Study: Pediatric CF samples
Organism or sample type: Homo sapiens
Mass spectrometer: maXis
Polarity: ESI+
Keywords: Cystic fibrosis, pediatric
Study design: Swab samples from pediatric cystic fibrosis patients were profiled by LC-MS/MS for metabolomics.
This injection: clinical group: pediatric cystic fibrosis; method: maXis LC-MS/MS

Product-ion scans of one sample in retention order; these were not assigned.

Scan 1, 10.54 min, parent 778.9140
#1 175.1322 = 1.000
#2 117.0918 = 0.910
#3 291.2143 = 0.729
#4 115.0749 = 0.680
#5 371.0993 = 0.649
#6 233.1735 = 0.611
#7 337.1020 = 0.609
#8 157.1195 = 0.533
#9 389.2526 = 0.447
#10 465.3739 = 0.400

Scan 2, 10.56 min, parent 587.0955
#1 447.2919 = 1.000
#2 117.0932 = 0.884
#3 389.2484 = 0.792
#4 301.1789 = 0.654
#5 331.2152 = 0.544
#6 585.4371 = 0.524
#7 505.3367 = 0.516
#8 157.1217 = 0.498
#9 584.4536 = 0.492
#10 506.3370 = 0.469

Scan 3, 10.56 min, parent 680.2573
#1 365.1347 = 1.000
#2 337.1030 = 0.474
#3 366.1391 = 0.239
#4 283.2614 = 0.120
#5 338.1060 = 0.107
#6 367.1423 = 0.066
#7 677.4904 = 0.064
#8 284.2625 = 0.053
#9 678.5094 = 0.034
#10 199.1696 = 0.030

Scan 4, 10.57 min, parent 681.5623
#1 365.1350 = 1.000
#2 337.1015 = 0.744
#3 681.5612 = 0.424
#4 366.1379 = 0.309
#5 338.1053 = 0.115
#6 199.1684 = 0.077
#7 679.5258 = 0.076
#8 284.2667 = 0.055
#9 367.1405 = 0.052
#10 678.5381 = 0.038

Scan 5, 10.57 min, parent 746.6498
#1 309.2784 = 1.000
#2 311.2913 = 0.267
#3 310.2809 = 0.264
#4 743.5881 = 0.125
#5 678.6252 = 0.070
#6 397.3821 = 0.068
#7 147.1166 = 0.057
#8 175.1329 = 0.056
#9 283.1757 = 0.052
#10 312.2995 = 0.050

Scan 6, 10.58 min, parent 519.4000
#1 235.1307 = 1.000
#2 519.3987 = 0.246
#3 236.1305 = 0.172
#4 517.3830 = 0.077
#5 233.1102 = 0.063
#6 305.2476 = 0.046
#7 376.3823 = 0.042
#8 96.0568 = 0.037
#9 334.1791 = 0.035
#10 461.3612 = 0.035

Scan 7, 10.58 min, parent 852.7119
#1 283.2632 = 1.000
#2 852.7118 = 0.575
#3 284.2656 = 0.421
#4 233.1739 = 0.155
#5 243.2085 = 0.153
#6 849.6808 = 0.133
#7 850.6667 = 0.125
#8 177.1084 = 0.124
#9 279.2298 = 0.113
#10 227.2332 = 0.111

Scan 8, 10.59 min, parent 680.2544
#1 365.1347 = 1.000
#2 337.1031 = 0.486
#3 366.1386 = 0.300
#4 283.2625 = 0.174
#5 199.1681 = 0.117
#6 338.1115 = 0.103
#7 284.2681 = 0.089
#8 677.5309 = 0.039
#9 397.2734 = 0.035
#10 367.1425 = 0.032

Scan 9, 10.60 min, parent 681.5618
#1 365.1352 = 1.000
#2 337.1025 = 0.627
#3 681.5585 = 0.464
#4 366.1387 = 0.247
#5 199.1666 = 0.145
#6 679.5427 = 0.117
#7 338.1052 = 0.057
#8 401.2258 = 0.045
#9 367.1377 = 0.034
#10 283.2582 = 0.032

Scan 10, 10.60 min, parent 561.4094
#1 561.4101 = 1.000
#2 559.5146 = 0.860
#3 559.3871 = 0.158
#4 275.1577 = 0.111
#5 227.1995 = 0.086
#6 559.4542 = 0.072
#7 281.2255 = 0.065
#8 367.1478 = 0.063
#9 422.3531 = 0.063
#10 167.1617 = 0.063

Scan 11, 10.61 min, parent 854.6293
#1 283.2608 = 1.000
#2 854.6312 = 0.995
#3 852.7076 = 0.229
#4 284.2611 = 0.168
#5 117.0907 = 0.131
#6 852.6181 = 0.110
#7 115.0793 = 0.108
#8 417.2446 = 0.106
#9 765.4796 = 0.099
#10 175.1306 = 0.098

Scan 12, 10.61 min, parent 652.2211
#1 337.1030 = 1.000
#2 338.1057 = 0.158
#3 649.4933 = 0.031
#4 339.1199 = 0.030
#5 649.5399 = 0.029
#6 650.4381 = 0.022
#7 191.1078 = 0.021

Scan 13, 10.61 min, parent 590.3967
#1 590.3961 = 1.000
#2 587.5461 = 0.534
#3 447.2897 = 0.366
#4 307.1862 = 0.305
#5 588.5516 = 0.302
#6 563.3826 = 0.278
#7 117.0913 = 0.174
#8 587.4298 = 0.172
#9 199.1655 = 0.155
#10 157.1035 = 0.153

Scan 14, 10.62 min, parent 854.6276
#1 854.6309 = 1.000
#2 283.2620 = 0.803
#3 233.1750 = 0.293
#4 852.7248 = 0.237
#5 307.2625 = 0.144
#6 852.0864 = 0.133
#7 284.2659 = 0.126
#8 851.6323 = 0.113
#9 227.1754 = 0.108
#10 291.2109 = 0.107

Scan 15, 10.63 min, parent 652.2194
#1 337.1024 = 1.000
#2 338.1071 = 0.214
#3 339.1079 = 0.052
#4 649.4966 = 0.030
#5 650.5596 = 0.022

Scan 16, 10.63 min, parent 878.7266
#1 309.2773 = 1.000
#2 874.6024 = 0.577
#3 875.1068 = 0.554
#4 310.2817 = 0.193
#5 874.1050 = 0.162
#6 878.7218 = 0.162
#7 875.6173 = 0.158
#8 876.1174 = 0.109
#9 873.5775 = 0.053
#10 875.7327 = 0.053

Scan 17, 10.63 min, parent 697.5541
#1 697.5551 = 1.000
#2 387.2465 = 0.279
#3 695.5383 = 0.199
#4 309.2821 = 0.170
#5 629.4400 = 0.100
#6 411.2923 = 0.078
#7 695.4790 = 0.075
#8 139.1481 = 0.073
#9 177.1261 = 0.065
#10 694.5600 = 0.064

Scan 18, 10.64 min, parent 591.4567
#1 307.1853 = 1.000
#2 588.5590 = 0.372
#3 199.1684 = 0.239
#4 563.3730 = 0.226
#5 319.1805 = 0.211
#6 505.3354 = 0.208
#7 438.7882 = 0.170
#8 467.3033 = 0.143
#9 448.2907 = 0.135
#10 117.0894 = 0.128

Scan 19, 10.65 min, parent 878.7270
#1 309.2770 = 1.000
#2 874.6058 = 0.629
#3 875.1110 = 0.412
#4 878.7235 = 0.258
#5 310.2836 = 0.225
#6 875.6077 = 0.224
#7 874.1169 = 0.116
#8 875.7133 = 0.077
#9 876.1176 = 0.073
#10 133.0861 = 0.064

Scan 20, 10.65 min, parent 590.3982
#1 590.3938 = 1.000
#2 587.5443 = 0.957
#3 588.5554 = 0.797
#4 505.3357 = 0.375
#5 307.1915 = 0.363
#6 199.1641 = 0.288
#7 409.2724 = 0.245
#8 447.2986 = 0.190
#9 159.1338 = 0.180
#10 313.2035 = 0.175

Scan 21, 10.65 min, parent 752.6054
#1 752.6093 = 1.000
#2 311.2940 = 0.225
#3 749.5816 = 0.179
#4 749.5452 = 0.157
#5 310.2813 = 0.143
#6 574.5173 = 0.099
#7 303.2438 = 0.083
#8 748.5580 = 0.081
#9 750.6497 = 0.080
#10 469.2838 = 0.075

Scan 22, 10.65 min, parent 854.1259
#1 851.6955 = 1.000
#2 850.7021 = 0.689
#3 291.2094 = 0.653
#4 851.6461 = 0.635
#5 157.1227 = 0.614
#6 543.3964 = 0.593
#7 395.2635 = 0.556
#8 851.5822 = 0.519
#9 233.1760 = 0.509
#10 117.0907 = 0.478

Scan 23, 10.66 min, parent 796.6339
#1 796.6329 = 1.000
#2 310.2802 = 0.138
#3 792.6958 = 0.133
#4 793.5845 = 0.101
#5 312.2918 = 0.096
#6 794.5372 = 0.093
#7 262.2492 = 0.079
#8 337.0995 = 0.070
#9 181.1981 = 0.067
#10 311.3016 = 0.067

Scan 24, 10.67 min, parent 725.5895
#1 725.5902 = 1.000
#2 284.2672 = 0.095
#3 563.3751 = 0.082
#4 621.4202 = 0.080
#5 175.1307 = 0.079
#6 389.2468 = 0.079
#7 447.2946 = 0.075
#8 505.3354 = 0.071
#9 283.2633 = 0.064
#10 723.5585 = 0.062

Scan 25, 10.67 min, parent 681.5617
#1 365.1341 = 1.000
#2 337.1032 = 0.497
#3 681.5645 = 0.497
#4 366.1403 = 0.223
#5 199.1691 = 0.096
#6 338.1079 = 0.065
#7 401.2306 = 0.054
#8 679.5330 = 0.044
#9 367.1402 = 0.039
#10 283.2611 = 0.037

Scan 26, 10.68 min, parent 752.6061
#1 752.6102 = 1.000
#2 311.2857 = 0.227
#3 749.5670 = 0.193
#4 163.1134 = 0.104
#5 310.2829 = 0.103
#6 312.2884 = 0.091
#7 353.2272 = 0.084
#8 471.3086 = 0.084
#9 683.4592 = 0.082
#10 184.2144 = 0.080

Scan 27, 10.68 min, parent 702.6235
#1 309.2758 = 1.000
#2 311.2957 = 0.391
#3 310.2788 = 0.387
#4 365.1321 = 0.327
#5 700.5515 = 0.237
#6 417.2231 = 0.192
#7 699.5413 = 0.165
#8 419.2481 = 0.115
#9 702.6282 = 0.115
#10 387.2454 = 0.099

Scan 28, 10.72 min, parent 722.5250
#1 283.2630 = 1.000
#2 720.6387 = 0.458
#3 284.2643 = 0.205
#4 233.1735 = 0.181
#5 175.1316 = 0.169
#6 117.0893 = 0.168
#7 679.4542 = 0.110
#8 505.3322 = 0.096
#9 157.1258 = 0.073
#10 447.2903 = 0.073

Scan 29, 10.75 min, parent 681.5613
#1 365.1346 = 1.000
#2 681.5610 = 0.689
#3 337.1047 = 0.313
#4 366.1373 = 0.272
#5 338.1071 = 0.096
#6 261.1080 = 0.055
#7 283.2614 = 0.052
#8 199.1643 = 0.051
#9 267.1221 = 0.041
#10 679.5447 = 0.040

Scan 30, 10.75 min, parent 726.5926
#1 726.5918 = 1.000
#2 723.5768 = 0.177
#3 447.2911 = 0.134
#4 505.3324 = 0.120
#5 438.7805 = 0.118
#6 467.8074 = 0.100
#7 724.5698 = 0.096
#8 525.3474 = 0.089
#9 389.2451 = 0.087
#10 680.4604 = 0.086

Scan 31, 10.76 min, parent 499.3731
#1 215.1045 = 1.000
#2 499.3682 = 0.646
#3 216.1081 = 0.147
#4 497.4174 = 0.056
#5 189.0801 = 0.052
#6 188.1135 = 0.050
#7 163.0685 = 0.049
#8 111.1154 = 0.048
#9 226.9570 = 0.048
#10 127.0793 = 0.046

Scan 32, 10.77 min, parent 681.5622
#1 365.1344 = 1.000
#2 681.5608 = 0.550
#3 337.1020 = 0.415
#4 366.1375 = 0.170
#5 338.1147 = 0.064
#6 283.2590 = 0.058
#7 284.2717 = 0.035
#8 367.1421 = 0.035
#9 135.1161 = 0.032
#10 678.5242 = 0.031

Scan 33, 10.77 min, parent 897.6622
#1 897.6646 = 1.000
#2 175.1328 = 0.836
#3 233.1732 = 0.631
#4 117.0936 = 0.621
#5 157.1214 = 0.561
#6 291.2118 = 0.431
#7 894.7252 = 0.424
#8 349.2592 = 0.406
#9 331.2251 = 0.400
#10 895.7157 = 0.352

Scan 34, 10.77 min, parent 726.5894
#1 726.5900 = 1.000
#2 621.4140 = 0.099
#3 496.3189 = 0.080
#4 467.8079 = 0.070
#5 554.8826 = 0.067
#6 447.2966 = 0.064
#7 199.1655 = 0.057
#8 380.2341 = 0.054
#9 438.2933 = 0.053
#10 448.2962 = 0.052

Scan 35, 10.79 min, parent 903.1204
#1 903.1243 = 1.000
#2 900.6439 = 0.638
#3 901.1490 = 0.502
#4 900.1472 = 0.468
#5 186.1212 = 0.407
#6 175.1326 = 0.387
#7 244.1596 = 0.286
#8 273.1902 = 0.281
#9 621.4142 = 0.254
#10 117.0892 = 0.243

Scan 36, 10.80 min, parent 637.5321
#1 637.5360 = 1.000
#2 337.1018 = 0.318
#3 199.1681 = 0.295
#4 635.5061 = 0.251
#5 634.5495 = 0.104
#6 325.2029 = 0.084
#7 634.4700 = 0.083
#8 159.1136 = 0.081
#9 635.4253 = 0.071
#10 207.1302 = 0.065

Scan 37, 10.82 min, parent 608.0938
#1 337.1049 = 1.000
#2 447.2878 = 0.996
#3 117.0956 = 0.878
#4 505.3300 = 0.875
#5 606.4695 = 0.858
#6 389.2498 = 0.826
#7 506.3475 = 0.692
#8 211.0956 = 0.548
#9 503.3172 = 0.527
#10 115.0754 = 0.513

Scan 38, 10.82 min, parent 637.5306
#1 637.5338 = 1.000
#2 325.1991 = 0.180
#3 635.4380 = 0.153
#4 199.1691 = 0.125
#5 634.4859 = 0.092
#6 284.2666 = 0.085
#7 635.4787 = 0.083
#8 327.1914 = 0.080
#9 337.1143 = 0.079
#10 131.0710 = 0.077

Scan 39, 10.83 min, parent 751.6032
#1 751.6036 = 1.000
#2 311.2934 = 0.204
#3 310.2802 = 0.152
#4 465.3338 = 0.095
#5 749.5645 = 0.092
#6 748.5691 = 0.088
#7 309.2719 = 0.085
#8 725.8298 = 0.050
#9 749.4837 = 0.047
#10 471.3055 = 0.045

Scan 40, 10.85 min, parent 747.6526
#1 309.2758 = 1.000
#2 310.2796 = 0.329
#3 311.2900 = 0.135
#4 262.2505 = 0.099
#5 745.5687 = 0.059
#6 745.5385 = 0.044
#7 133.0857 = 0.043
#8 263.2586 = 0.040
#9 273.2554 = 0.038
#10 744.4993 = 0.037

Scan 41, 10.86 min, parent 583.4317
#1 299.1598 = 1.000
#2 583.4245 = 0.567
#3 300.1648 = 0.240
#4 581.4563 = 0.177
#5 297.1406 = 0.099
#6 303.1917 = 0.093
#7 282.2815 = 0.091
#8 283.2550 = 0.088
#9 153.0868 = 0.076
#10 298.1409 = 0.069

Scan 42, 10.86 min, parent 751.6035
#1 751.6049 = 1.000
#2 309.2782 = 0.180
#3 311.2924 = 0.173
#4 310.2819 = 0.109
#5 312.2953 = 0.074
#6 749.5846 = 0.072
#7 465.3330 = 0.051
#8 337.0964 = 0.050
#9 713.4879 = 0.044
#10 747.6166 = 0.044

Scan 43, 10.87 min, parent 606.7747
#1 563.3763 = 1.000
#2 447.2932 = 0.847
#3 233.1738 = 0.788
#4 505.3290 = 0.771
#5 117.0922 = 0.747
#6 291.2146 = 0.690
#7 389.2506 = 0.689
#8 175.1342 = 0.634
#9 603.4495 = 0.520
#10 564.3763 = 0.404

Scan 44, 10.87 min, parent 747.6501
#1 309.2776 = 1.000
#2 310.2802 = 0.280
#3 311.2939 = 0.183
#4 262.2520 = 0.059
#5 263.2548 = 0.057
#6 745.5624 = 0.052
#7 747.6568 = 0.049
#8 745.8323 = 0.041
#9 745.5037 = 0.040
#10 315.2950 = 0.033

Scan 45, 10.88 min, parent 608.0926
#1 447.2927 = 1.000
#2 389.2465 = 0.896
#3 505.3354 = 0.592
#4 233.1739 = 0.474
#5 175.1328 = 0.426
#6 117.0924 = 0.414
#7 186.1245 = 0.332
#8 563.3715 = 0.281
#9 605.4819 = 0.274
#10 157.1221 = 0.260

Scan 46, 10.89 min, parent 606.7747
#1 389.2505 = 1.000
#2 233.1706 = 0.765
#3 505.3365 = 0.752
#4 175.1315 = 0.739
#5 563.3721 = 0.611
#6 604.4604 = 0.563
#7 115.0769 = 0.554
#8 447.2917 = 0.524
#9 603.4490 = 0.462
#10 117.0920 = 0.386

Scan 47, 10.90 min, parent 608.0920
#1 117.0910 = 1.000
#2 505.3342 = 0.886
#3 233.1751 = 0.881
#4 389.2512 = 0.799
#5 563.3721 = 0.668
#6 175.1318 = 0.557
#7 313.1978 = 0.469
#8 186.1218 = 0.464
#9 447.2886 = 0.423
#10 331.2097 = 0.388

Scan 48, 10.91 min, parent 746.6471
#1 309.2765 = 1.000
#2 310.2800 = 0.303
#3 311.2923 = 0.116
#4 262.2514 = 0.064
#5 263.2529 = 0.061
#6 746.6583 = 0.046
#7 743.5419 = 0.040
#8 744.5396 = 0.033
#9 546.5203 = 0.031
#10 183.2079 = 0.030

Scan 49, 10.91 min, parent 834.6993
#1 309.2768 = 1.000
#2 310.2806 = 0.261
#3 834.7018 = 0.199
#4 765.5715 = 0.079
#5 764.5650 = 0.070
#6 831.5984 = 0.066
#7 353.2977 = 0.056
#8 831.6706 = 0.054
#9 177.1128 = 0.050
#10 832.5854 = 0.048

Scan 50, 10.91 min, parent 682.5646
#1 365.1347 = 1.000
#2 682.5640 = 0.883
#3 337.1019 = 0.643
#4 366.1368 = 0.546
#5 401.2255 = 0.155
#6 338.1067 = 0.131
#7 679.5354 = 0.124
#8 367.1358 = 0.088
#9 345.2357 = 0.061
#10 643.4222 = 0.056

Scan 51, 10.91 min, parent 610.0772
#1 610.0787 = 1.000
#2 447.2888 = 0.386
#3 389.2499 = 0.333
#4 607.4675 = 0.300
#5 117.0913 = 0.273
#6 608.4777 = 0.262
#7 505.3365 = 0.245
#8 438.2853 = 0.172
#9 331.2067 = 0.165
#10 607.5211 = 0.163

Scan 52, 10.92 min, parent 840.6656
#1 840.6539 = 1.000
#2 227.2002 = 0.926
#3 527.4046 = 0.369
#4 337.1042 = 0.298
#5 310.2795 = 0.274
#6 228.2039 = 0.230
#7 243.1325 = 0.165
#8 158.9627 = 0.154
#9 195.0982 = 0.153
#10 226.9512 = 0.122

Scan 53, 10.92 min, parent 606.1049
#1 389.2486 = 1.000
#2 447.2890 = 0.945
#3 603.4594 = 0.913
#4 319.1883 = 0.842
#5 175.1340 = 0.760
#6 233.1729 = 0.709
#7 505.3299 = 0.660
#8 563.3730 = 0.505
#9 604.4601 = 0.456
#10 157.1207 = 0.450

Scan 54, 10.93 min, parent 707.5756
#1 707.5761 = 1.000
#2 365.1337 = 0.893
#3 366.1386 = 0.243
#4 311.2906 = 0.171
#5 643.4257 = 0.069
#6 705.5194 = 0.062
#7 704.5019 = 0.051
#8 159.1177 = 0.043
#9 310.2820 = 0.041
#10 705.6183 = 0.038

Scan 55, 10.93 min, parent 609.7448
#1 609.7469 = 1.000
#2 447.2938 = 0.405
#3 607.4731 = 0.389
#4 505.3324 = 0.337
#5 389.2564 = 0.332
#6 438.2832 = 0.323
#7 117.0926 = 0.318
#8 313.1950 = 0.249
#9 563.3711 = 0.236
#10 175.1338 = 0.224

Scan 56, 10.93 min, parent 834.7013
#1 309.2770 = 1.000
#2 764.5624 = 0.330
#3 834.7027 = 0.197
#4 310.2784 = 0.188
#5 765.5654 = 0.179
#6 832.6141 = 0.078
#7 550.4253 = 0.071
#8 267.1568 = 0.069
#9 831.6003 = 0.059
#10 117.0931 = 0.052

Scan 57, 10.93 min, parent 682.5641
#1 365.1340 = 1.000
#2 682.5622 = 0.923
#3 337.1031 = 0.607
#4 366.1378 = 0.404
#5 401.2280 = 0.149
#6 338.1065 = 0.134
#7 680.5540 = 0.112
#8 679.5491 = 0.084
#9 399.2129 = 0.042
#10 367.1389 = 0.036

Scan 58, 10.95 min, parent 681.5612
#1 365.1345 = 1.000
#2 681.5613 = 0.945
#3 337.1047 = 0.390
#4 366.1395 = 0.188
#5 338.1045 = 0.098
#6 679.5478 = 0.090
#7 284.2639 = 0.045
#8 401.2226 = 0.040
#9 283.2623 = 0.027
#10 365.0901 = 0.026

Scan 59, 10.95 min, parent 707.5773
#1 707.5792 = 1.000
#2 365.1331 = 0.970
#3 366.1378 = 0.182
#4 310.2824 = 0.137
#5 311.2953 = 0.118
#6 705.5299 = 0.083
#7 309.2754 = 0.056
#8 704.5258 = 0.052
#9 704.6344 = 0.038
#10 411.2692 = 0.037

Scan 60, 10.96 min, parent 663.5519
#1 663.5478 = 1.000
#2 661.4780 = 0.198
#3 144.9891 = 0.174
#4 661.5385 = 0.116
#5 233.0752 = 0.069
#6 311.2938 = 0.069
#7 227.1959 = 0.064
#8 283.2654 = 0.059
#9 321.2376 = 0.059
#10 341.2076 = 0.057
